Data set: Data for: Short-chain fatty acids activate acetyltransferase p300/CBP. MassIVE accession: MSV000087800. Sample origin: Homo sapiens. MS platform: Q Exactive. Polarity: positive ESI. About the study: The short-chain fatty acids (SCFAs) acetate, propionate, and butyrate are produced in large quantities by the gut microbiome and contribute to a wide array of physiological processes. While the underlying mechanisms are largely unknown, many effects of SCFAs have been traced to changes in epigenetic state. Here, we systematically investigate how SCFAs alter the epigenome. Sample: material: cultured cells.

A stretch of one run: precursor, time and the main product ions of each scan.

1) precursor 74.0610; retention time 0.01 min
Peak m/z | Abundance
:--- | :---
74.0611 | 1000
56.0506 | 139
72.0819 | 132
55.0553 | 82
57.0346 | 68
57.0711 | 24
58.0298 | 21
64.5236 | 15
56.5939 | 15

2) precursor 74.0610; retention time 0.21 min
Peak m/z | Abundance
:--- | :---
74.0611 | 1000
56.0507 | 149
72.0818 | 79
55.0554 | 40
57.0346 | 40
57.0584 | 24
58.0298 | 19
53.2015 | 14

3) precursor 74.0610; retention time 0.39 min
Peak m/z | Abundance
:--- | :---
74.0611 | 1000
56.0506 | 134
72.0819 | 91
55.0554 | 25
57.0346 | 22
57.0709 | 18
58.0298 | 15
52.5398 | 15
65.0184 | 13
50.6234 | 12

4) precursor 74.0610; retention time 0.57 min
Peak m/z | Abundance
:--- | :---
74.0611 | 1000
56.0506 | 140
72.0819 | 63
55.0553 | 61
57.0709 | 32
58.0299 | 29
57.0346 | 20
68.2890 | 15
72.1039 | 15
52.1477 | 15

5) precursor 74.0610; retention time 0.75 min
Peak m/z | Abundance
:--- | :---
74.0611 | 1000
56.0506 | 141
72.0818 | 97
55.0553 | 40
57.0584 | 25
57.0710 | 24
58.0300 | 19
57.0345 | 19
55.8735 | 14

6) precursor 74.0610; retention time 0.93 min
Peak m/z | Abundance
:--- | :---
74.0610 | 1000
56.0505 | 147
72.0818 | 105
58.0298 | 26
57.0347 | 24
55.0552 | 23
57.0709 | 21
62.6720 | 16
55.4951 | 14

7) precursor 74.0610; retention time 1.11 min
Peak m/z | Abundance
:--- | :---
72.0818 | 1000
74.0610 | 955
56.0505 | 117
55.0552 | 43
57.0347 | 29
58.0298 | 21
59.7218 | 18
57.0584 | 18
57.0708 | 17
55.8551 | 15
55.5080 | 15
60.5810 | 15

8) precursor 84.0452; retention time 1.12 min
Peak m/z | Abundance
:--- | :---
84.0453 | 1000
56.0506 | 228
71.0302 | 15
55.0555 | 13
57.0540 | 12

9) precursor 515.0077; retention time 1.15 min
Peak m/z | Abundance
:--- | :---
186.9962 | 1000
104.9931 | 720
268.9991 | 172
187.9994 | 43
268.9159 | 38
288.8608 | 16

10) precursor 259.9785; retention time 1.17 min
Peak m/z | Abundance
:--- | :---
158.0305 | 1000
96.9227 | 184
259.9787 | 136
164.9305 | 105
198.9751 | 68
159.0347 | 42
199.9916 | 38
167.9803 | 34
124.9382 | 32

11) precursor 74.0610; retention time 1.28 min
Peak m/z | Abundance
:--- | :---
72.0818 | 1000
74.0611 | 441
56.0506 | 389
57.0347 | 128

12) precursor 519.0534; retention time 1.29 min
Peak m/z | Abundance
:--- | :---
191.0413 | 1000
295.0261 | 165
213.0234 | 140
231.0339 | 72
96.9226 | 53
192.0434 | 40
104.9929 | 38
214.0063 | 37
135.0033 | 22
191.0777 | 22
207.0151 | 17
200.0421 | 15
186.9954 | 15
98.9196 | 13
92.0421 | 12
298.2757 | 11
153.0418 | 10
241.9452 | 10

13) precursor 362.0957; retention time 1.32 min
Peak m/z | Abundance
:--- | :---
200.0415 | 1000
221.0192 | 574
280.0926 | 320
104.1077 | 295
198.9751 | 193
240.0344 | 139
219.0830 | 82
164.0297 | 76
222.0234 | 55
86.0973 | 36
191.0406 | 29
136.9409 | 21
80.9490 | 19
199.0913 | 19
281.0957 | 17
150.0194 | 17
214.0060 | 17
168.1677 | 17

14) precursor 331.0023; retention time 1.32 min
Peak m/z | Abundance
:--- | :---
191.0411 | 1000
187.9736 | 680
104.9931 | 534
166.0486 | 415
165.9915 | 306
148.9647 | 108
164.0297 | 76
191.0773 | 32
192.0445 | 28
173.0298 | 26
165.0335 | 23
256.0043 | 22
92.0447 | 22
188.9763 | 21
189.9699 | 21
167.9866 | 19
169.0399 | 19
105.9961 | 17

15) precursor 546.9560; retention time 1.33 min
Peak m/z | Abundance
:--- | :---
219.0837 | 1000
136.9408 | 970
160.0348 | 453
202.9702 | 440
135.0037 | 411
120.9666 | 278
218.9435 | 270
191.0409 | 248
186.9962 | 183
104.9930 | 151
92.0415 | 83
164.0296 | 60
216.0151 | 49
138.9383 | 42
220.0866 | 41
207.0160 | 36
159.0510 | 36
200.0418 | 32

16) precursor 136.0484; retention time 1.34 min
Peak m/z | Abundance
:--- | :---
136.0486 | 1000
119.0194 | 60
62.9828 | 34
93.0705 | 32
119.0352 | 31
101.0093 | 28
96.1008 | 27
103.9597 | 26
56.0800 | 23
74.9288 | 21

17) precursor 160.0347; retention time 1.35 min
Peak m/z | Abundance
:--- | :---
119.0195 | 1000
160.0349 | 392
101.0091 | 192
137.0302 | 186
120.0203 | 85
142.0356 | 49
98.9761 | 44
116.9866 | 39
60.0819 | 27
101.0605 | 20
102.0100 | 19
103.0399 | 15
82.9986 | 14

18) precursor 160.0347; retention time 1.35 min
Peak m/z | Abundance
:--- | :---
119.0195 | 1000
101.0092 | 215
137.0301 | 178
160.0349 | 150
120.0203 | 97
121.0168 | 50
142.0356 | 30
60.0819 | 30
103.0397 | 24
102.0101 | 20
138.0316 | 19
82.9990 | 15
139.0276 | 15
103.0067 | 12

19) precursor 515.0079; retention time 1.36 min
Peak m/z | Abundance
:--- | :---
414.0175 | 1000
374.0373 | 332
104.9930 | 307
186.9962 | 263
392.0342 | 179
368.0229 | 144
396.0089 | 133
346.0463 | 127
191.0409 | 67
415.0196 | 61
328.0397 | 40
289.0070 | 39
434.0433 | 36
352.9233 | 33
269.0005 | 29
456.0155 | 28
210.8656 | 28
257.7742 | 28

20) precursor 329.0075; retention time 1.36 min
Peak m/z | Abundance
:--- | :---
104.9931 | 1000
201.0313 | 133
285.0524 | 100
313.0467 | 89
312.0633 | 78
247.0045 | 62
152.0323 | 31
245.0440 | 28
255.0445 | 23
237.0310 | 21
278.0759 | 21
256.0266 | 20
229.0492 | 19
227.0329 | 18
273.0505 | 18
105.9963 | 16
164.0300 | 15
268.0612 | 15

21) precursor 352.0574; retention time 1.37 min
Peak m/z | Abundance
:--- | :---
223.0132 | 1000
335.0294 | 528
334.0347 | 400
301.0416 | 382
295.0216 | 360
307.0343 | 291
205.9869 | 284
120.0036 | 195
189.0251 | 183
249.0154 | 181
174.0148 | 130
277.0272 | 123
336.0316 | 118
227.0410 | 114
104.9932 | 109
209.0391 | 100
289.0411 | 93
296.0229 | 90

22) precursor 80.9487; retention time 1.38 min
Peak m/z | Abundance
:--- | :---
71.0301 | 1000
58.9989 | 274
62.0248 | 127
77.0092 | 93
56.9658 | 54
55.0189 | 22
79.0222 | 17
79.0553 | 14
53.0395 | 11
60.0226 | 11

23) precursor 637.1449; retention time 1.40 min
Peak m/z | Abundance
:--- | :---
348.0718 | 1000
330.0618 | 824
349.0737 | 202
331.0624 | 175
312.0515 | 149
179.0495 | 109
290.0817 | 109
332.0582 | 79
366.0804 | 74
350.0690 | 72
313.0502 | 69
308.0911 | 62
245.0435 | 58
201.0309 | 51
233.0597 | 46
227.0348 | 28
286.0711 | 26
268.0600 | 26

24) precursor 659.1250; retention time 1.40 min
Peak m/z | Abundance
:--- | :---
352.0444 | 1000
370.0537 | 658
330.0740 | 277
353.0446 | 201
371.0554 | 155
223.0131 | 137
335.0311 | 108
334.0341 | 96
354.0413 | 68
530.0708 | 50
513.0437 | 37
372.0500 | 32
531.0659 | 30
201.0315 | 30
548.0804 | 27
295.0223 | 20
532.0768 | 18
336.0289 | 18

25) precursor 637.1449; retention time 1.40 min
Peak m/z | Abundance
:--- | :---
348.0719 | 1000
330.0621 | 932
349.0742 | 345
331.0630 | 232
350.0696 | 207
332.0584 | 201
312.0496 | 175
179.0492 | 118
290.0826 | 83
201.0315 | 74
308.0909 | 72
313.0512 | 67
366.0817 | 60
245.0450 | 59
233.0596 | 57
76.0224 | 46
314.0468 | 22
304.0815 | 21

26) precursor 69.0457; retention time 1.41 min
Peak m/z | Abundance
:--- | :---
69.0458 | 1000
56.9659 | 33
59.5224 | 17

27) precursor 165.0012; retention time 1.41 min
Peak m/z | Abundance
:--- | :---
118.0797 | 1000
142.0356 | 498
119.0194 | 307
121.0170 | 232
120.0814 | 180
124.0247 | 106
160.0463 | 102
101.0090 | 88
143.0371 | 70
137.0299 | 61
140.9530 | 56
120.0202 | 55
158.9637 | 33
160.9597 | 33
121.9758 | 32
139.0280 | 29
102.0718 | 29
119.9787 | 28

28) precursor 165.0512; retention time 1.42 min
Peak m/z | Abundance
:--- | :---
118.0797 | 1000
142.0355 | 558
119.0194 | 365
120.0815 | 167
121.0170 | 106
101.0091 | 92
124.0247 | 86
160.0459 | 72
78.9529 | 65
121.9759 | 64
143.0365 | 59
137.0296 | 58
119.9789 | 57
102.0720 | 53
120.0198 | 44
140.9530 | 33
158.9630 | 27
139.0034 | 24

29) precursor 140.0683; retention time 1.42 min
Peak m/z | Abundance
:--- | :---
119.0195 | 1000
98.9762 | 303
101.0091 | 260
116.9865 | 233
137.0302 | 213
124.0249 | 116
134.9972 | 94
68.9982 | 62
56.9658 | 49
111.0085 | 37
82.9990 | 25

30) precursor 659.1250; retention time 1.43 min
Peak m/z | Abundance
:--- | :---
352.0450 | 1000
370.0536 | 748
330.0739 | 367
353.0448 | 286
371.0554 | 253
354.0409 | 235
372.0520 | 160
223.0130 | 153
334.0340 | 91
335.0293 | 87
531.0593 | 77
532.0704 | 76
548.0835 | 36
530.0677 | 32
295.0214 | 31
301.0411 | 30
496.0792 | 29
513.0450 | 27

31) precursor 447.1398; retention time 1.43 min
Peak m/z | Abundance
:--- | :---
348.0719 | 1000
330.0612 | 849
312.0503 | 257
349.0739 | 232
331.0631 | 186
350.0704 | 119
332.0585 | 88
245.0438 | 85
366.0816 | 58
273.0403 | 54
268.0610 | 50
227.0334 | 47
286.0724 | 44
284.0779 | 39
313.0518 | 38
304.0827 | 35
266.0632 | 33
229.0507 | 30

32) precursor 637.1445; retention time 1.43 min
Peak m/z | Abundance
:--- | :---
348.0717 | 1000
330.0621 | 894
350.0701 | 527
349.0734 | 518
331.0625 | 455
332.0587 | 434
179.0493 | 185
312.0503 | 185
313.0519 | 165
290.0802 | 114
314.0484 | 94
245.0439 | 75
351.0710 | 74
227.0327 | 41
162.0221 | 40
308.0913 | 40
268.0612 | 40
201.0308 | 38

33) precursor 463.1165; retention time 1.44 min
Peak m/z | Abundance
:--- | :---
346.0388 | 1000
364.0497 | 220
347.0427 | 108
235.0069 | 84
328.0278 | 75
312.0502 | 72
302.0489 | 65
289.0177 | 55
320.0586 | 54
330.0617 | 45
301.0168 | 39
348.0713 | 38
253.0184 | 20
191.0161 | 19
92.0451 | 19
329.0122 | 19
348.0320 | 15
92.0404 | 14

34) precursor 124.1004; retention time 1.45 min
Peak m/z | Abundance
:--- | :---
119.0195 | 1000
77.0922 | 545
101.0091 | 215
120.0202 | 124
121.0169 | 101
59.0688 | 57
102.0097 | 23
103.0067 | 20
82.9989 | 15
75.0766 | 11
80.0505 | 11

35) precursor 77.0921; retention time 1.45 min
Peak m/z | Abundance
:--- | :---
59.0687 | 1000
77.0922 | 581
61.0655 | 233
58.9961 | 122
60.0576 | 34
57.0530 | 33
58.0654 | 13

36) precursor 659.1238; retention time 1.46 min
Peak m/z | Abundance
:--- | :---
352.0440 | 1000
370.0547 | 604
353.0461 | 553
354.0419 | 410
371.0572 | 375
330.0741 | 375
372.0497 | 342
334.0323 | 188
223.0134 | 81
514.0424 | 76
496.0855 | 59
532.0681 | 58
394.9936 | 54
572.9904 | 53
92.0414 | 50
531.0650 | 49
201.0322 | 47
550.0782 | 47

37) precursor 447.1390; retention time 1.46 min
Peak m/z | Abundance
:--- | :---
348.0719 | 1000
330.0612 | 926
350.0699 | 872
331.0630 | 739
332.0588 | 713
349.0736 | 710
312.0507 | 244
313.0524 | 189
314.0490 | 138
245.0437 | 119
333.0617 | 103
273.0399 | 97
351.0716 | 85
247.0414 | 82
274.0406 | 42
275.0373 | 38
286.0716 | 35
246.0480 | 35

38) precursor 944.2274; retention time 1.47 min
Peak m/z | Abundance
:--- | :---
348.0717 | 1000
330.0612 | 624
349.0732 | 141
331.0630 | 75
179.0481 | 63
308.0877 | 54
366.0836 | 52
332.0557 | 47
290.0820 | 47
781.0405 | 36
108.9396 | 36
355.3593 | 34

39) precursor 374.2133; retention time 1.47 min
Peak m/z | Abundance
:--- | :---
275.1459 | 1000
257.1349 | 309
276.1480 | 208
277.1436 | 95
263.0443 | 59
258.1368 | 52
72.0818 | 27
293.1544 | 24
275.1764 | 24
229.1398 | 23
270.9727 | 20
259.1339 | 19
239.1266 | 16
176.0780 | 15
246.0780 | 14
117.1051 | 14
85.9192 | 13
56.9593 | 12

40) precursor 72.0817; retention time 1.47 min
Peak m/z | Abundance
:--- | :---
72.0818 | 1000
55.0553 | 274
57.0584 | 269
56.0506 | 56
53.0397 | 42
56.0588 | 11
59.5222 | 10

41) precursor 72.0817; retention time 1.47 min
Peak m/z | Abundance
:--- | :---
72.0818 | 1000
55.0553 | 651
57.0584 | 326
56.0506 | 99
56.0587 | 67
53.0396 | 55
58.0617 | 22
57.0347 | 7

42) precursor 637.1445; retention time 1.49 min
Peak m/z | Abundance
:--- | :---
350.0696 | 1000
332.0589 | 811
348.0713 | 435
330.0620 | 416
349.0735 | 401
331.0628 | 364
179.0491 | 163
314.0471 | 154
351.0728 | 149
92.0424 | 147
313.0512 | 132
333.0622 | 70
290.0802 | 69
312.0504 | 52
162.0219 | 52
368.0786 | 48
314.8738 | 45
332.8878 | 44

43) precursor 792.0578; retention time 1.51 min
Peak m/z | Abundance
:--- | :---
179.0486 | 1000
162.0222 | 717
76.0225 | 484
233.0592 | 375
308.0912 | 133
112.0511 | 84
298.3279 | 83
502.7101 | 80
120.1257 | 51

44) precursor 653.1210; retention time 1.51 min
Peak m/z | Abundance
:--- | :---
346.0390 | 1000
347.0425 | 271
364.0489 | 250
348.0353 | 234
328.0252 | 54
320.0580 | 35
312.0512 | 34
106.0568 | 33
350.0349 | 33
302.0476 | 32
520.5185 | 31
284.0392 | 28
637.9843 | 28
90.9097 | 25
314.0511 | 24
167.8177 | 24

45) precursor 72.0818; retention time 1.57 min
Peak m/z | Abundance
:--- | :---
72.0818 | 1000
55.0553 | 484
57.0584 | 220
56.0506 | 135
56.0587 | 53
53.0395 | 36
58.9960 | 28
58.0617 | 15
57.0345 | 14
58.0298 | 8
53.0031 | 6

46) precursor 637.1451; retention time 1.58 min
Peak m/z | Abundance
:--- | :---
348.0720 | 1000
330.0648 | 789
349.0732 | 218
312.0529 | 94
92.0434 | 88
331.0676 | 80
179.0495 | 70
290.1908 | 64
372.1515 | 62
100.9832 | 56
204.9937 | 55
72.0841 | 51
69.9407 | 49

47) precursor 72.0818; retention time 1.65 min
Peak m/z | Abundance
:--- | :---
72.0818 | 1000
55.0554 | 354
57.0584 | 193
56.0506 | 47
70.0662 | 33
53.0397 | 32
56.0587 | 15
55.0190 | 5

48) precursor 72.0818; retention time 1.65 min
Peak m/z | Abundance
:--- | :---
72.0818 | 1000
55.0553 | 487
56.0506 | 201
57.0584 | 173
57.0345 | 73
56.0587 | 54
53.0396 | 21
58.0300 | 15
63.6476 | 11

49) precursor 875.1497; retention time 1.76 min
Peak m/z | Abundance
:--- | :---
136.0625 | 1000
428.0378 | 849
232.0842 | 242
348.0702 | 163
429.0414 | 73
97.0292 | 52
444.0917 | 39
860.9610 | 39
502.7319 | 38
214.9921 | 35
384.6638 | 35
268.9027 | 33
178.8956 | 31
614.6140 | 31
610.3070 | 31
111.1481 | 28

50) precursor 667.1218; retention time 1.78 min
Peak m/z | Abundance
:--- | :---
136.0625 | 1000
137.0667 | 248
429.0401 | 152
428.0373 | 134
348.0711 | 110
349.0738 | 107
232.0836 | 76
97.0292 | 75
430.0426 | 71
233.0866 | 58
350.0754 | 42
98.0325 | 19
250.0936 | 12

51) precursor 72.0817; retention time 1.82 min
Peak m/z | Abundance
:--- | :---
72.0818 | 1000
55.0553 | 443
57.0584 | 193
56.0506 | 48
70.0662 | 31
53.0397 | 25
56.0586 | 20
55.0190 | 9

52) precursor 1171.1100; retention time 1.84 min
Peak m/z | Abundance
:--- | :---
136.0625 | 1000
428.0372 | 944
348.0693 | 212
232.0834 | 181
429.0382 | 133
97.0292 | 49
524.0565 | 48
92.0443 | 35
81.0705 | 26

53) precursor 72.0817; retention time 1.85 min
Peak m/z | Abundance
:--- | :---
72.0818 | 1000
55.0553 | 610
56.0506 | 428
57.0584 | 220
57.0346 | 143
58.0619 | 23
51.6359 | 16

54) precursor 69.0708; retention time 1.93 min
Peak m/z | Abundance
:--- | :---
53.0033 | 1000
69.0708 | 352
67.0552 | 107
55.0189 | 98
56.9658 | 81
64.0297 | 55
57.0868 | 47

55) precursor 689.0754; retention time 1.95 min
Peak m/z | Abundance
:--- | :---
136.0624 | 1000
410.0270 | 231
428.0386 | 122
97.0291 | 104
348.0715 | 91
137.0665 | 23
330.0603 | 22
232.0829 | 16
92.0451 | 16
432.3851 | 15
429.0374 | 14
508.0079 | 13
324.9372 | 12

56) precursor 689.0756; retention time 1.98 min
Peak m/z | Abundance
:--- | :---
136.0624 | 1000
410.0273 | 186
428.0366 | 122
97.0293 | 87
348.0700 | 73
137.0662 | 62
330.0612 | 32
411.0311 | 25
232.0844 | 23
604.8206 | 19
603.9715 | 18
156.2018 | 17
92.0409 | 17
228.1253 | 17
308.0485 | 16
77.9355 | 13

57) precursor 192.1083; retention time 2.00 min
Peak m/z | Abundance
:--- | :---
145.1002 | 1000
174.0853 | 563
130.0681 | 300
156.0747 | 168
127.0766 | 155
192.1098 | 56
144.0966 | 37
98.0785 | 24
173.0821 | 23
122.0275 | 21
103.0220 | 18

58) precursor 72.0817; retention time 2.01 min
Peak m/z | Abundance
:--- | :---
72.0818 | 1000
55.0553 | 613
57.0583 | 213
70.0662 | 69
56.0505 | 59
53.0396 | 24
55.0189 | 17
56.0585 | 12
52.8896 | 11
67.9625 | 10
69.9823 | 9

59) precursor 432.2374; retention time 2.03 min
Peak m/z | Abundance
:--- | :---
319.1545 | 1000
301.1440 | 386
129.1028 | 170
337.1650 | 168
320.1579 | 134
224.0815 | 120
206.0712 | 65
186.1238 | 44
86.0265 | 31
89.0287 | 27
67.0093 | 25

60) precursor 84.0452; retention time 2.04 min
Peak m/z | Abundance
:--- | :---
84.0452 | 1000
56.0506 | 182
69.0709 | 56
53.0032 | 39
57.0584 | 7

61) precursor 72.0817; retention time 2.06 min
Peak m/z | Abundance
:--- | :---
72.0818 | 1000
55.0554 | 598
56.0506 | 429
57.0585 | 247
57.0346 | 136
58.0298 | 38
63.0090 | 29

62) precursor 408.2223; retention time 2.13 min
Peak m/z | Abundance
:--- | :---
86.0973 | 1000
132.1025 | 663
157.0490 | 238
87.1008 | 35
97.9510 | 29
55.9631 | 28
53.9853 | 27

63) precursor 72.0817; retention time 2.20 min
Peak m/z | Abundance
:--- | :---
72.0818 | 1000
55.0554 | 532
57.0584 | 202
70.0661 | 89
56.0505 | 56
56.0587 | 10

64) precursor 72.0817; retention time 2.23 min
Peak m/z | Abundance
:--- | :---
72.0818 | 1000
56.0506 | 562
55.0553 | 526
57.0584 | 254
57.0345 | 175
56.0588 | 72
57.0710 | 65
58.0298 | 63
62.6024 | 44
64.9771 | 37

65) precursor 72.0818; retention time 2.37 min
Peak m/z | Abundance
:--- | :---
72.0818 | 1000
55.0553 | 594
57.0584 | 192
56.0506 | 65
70.0663 | 34
61.3417 | 14
55.0191 | 13

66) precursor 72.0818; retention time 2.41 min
Peak m/z | Abundance
:--- | :---
72.0818 | 1000
56.0506 | 785
55.0553 | 527
57.0584 | 261
58.0298 | 129
57.0346 | 108
59.4045 | 56

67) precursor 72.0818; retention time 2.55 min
Peak m/z | Abundance
:--- | :---
72.0818 | 1000
55.0554 | 504
57.0584 | 213
56.0506 | 73
70.0661 | 72
53.0397 | 17
52.2764 | 16
53.2741 | 14

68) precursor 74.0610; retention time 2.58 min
Peak m/z | Abundance
:--- | :---
74.0611 | 1000
72.0818 | 276
55.0553 | 173
56.0506 | 169
57.0584 | 81
57.0347 | 74
58.0299 | 21
57.0459 | 18
59.7758 | 18
50.5784 | 17
52.0185 | 14
50.5760 | 13

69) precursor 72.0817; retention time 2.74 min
Peak m/z | Abundance
:--- | :---
72.0818 | 1000
55.0554 | 566
57.0584 | 194
70.0662 | 89
53.0397 | 34
56.0507 | 31
56.0587 | 22
67.2454 | 18
63.7476 | 16
50.1167 | 15
56.3519 | 15

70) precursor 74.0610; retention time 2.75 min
Peak m/z | Abundance
:--- | :---
74.0611 | 1000
72.0818 | 353
55.0553 | 177
56.0506 | 170
57.0345 | 37
57.0583 | 36
57.0711 | 20
58.0299 | 18
71.7509 | 16
50.6368 | 16

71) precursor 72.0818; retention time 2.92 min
Peak m/z | Abundance
:--- | :---
72.0818 | 1000
55.0553 | 527
57.0584 | 182
56.0504 | 74
70.0662 | 57
55.0189 | 31
53.0396 | 17
66.9120 | 14
56.3857 | 14
58.8596 | 12

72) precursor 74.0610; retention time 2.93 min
Peak m/z | Abundance
:--- | :---
74.0610 | 1000
72.0818 | 312
56.0506 | 192
55.0553 | 179
57.0345 | 65
57.0585 | 28
58.0299 | 16
51.0171 | 14

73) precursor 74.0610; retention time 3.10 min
Peak m/z | Abundance
:--- | :---
74.0611 | 1000
72.0818 | 328
56.0506 | 184
55.0554 | 183
58.0299 | 31
57.0710 | 30
57.0585 | 29
57.0346 | 28
68.5504 | 19
66.9896 | 16
60.1876 | 15

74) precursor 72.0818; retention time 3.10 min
Peak m/z | Abundance
:--- | :---
72.0818 | 1000
55.0553 | 609
57.0584 | 239
70.0662 | 75
55.0189 | 31
56.0588 | 25
53.0395 | 24
56.0506 | 22
54.1344 | 16
53.1354 | 16
67.9200 | 16
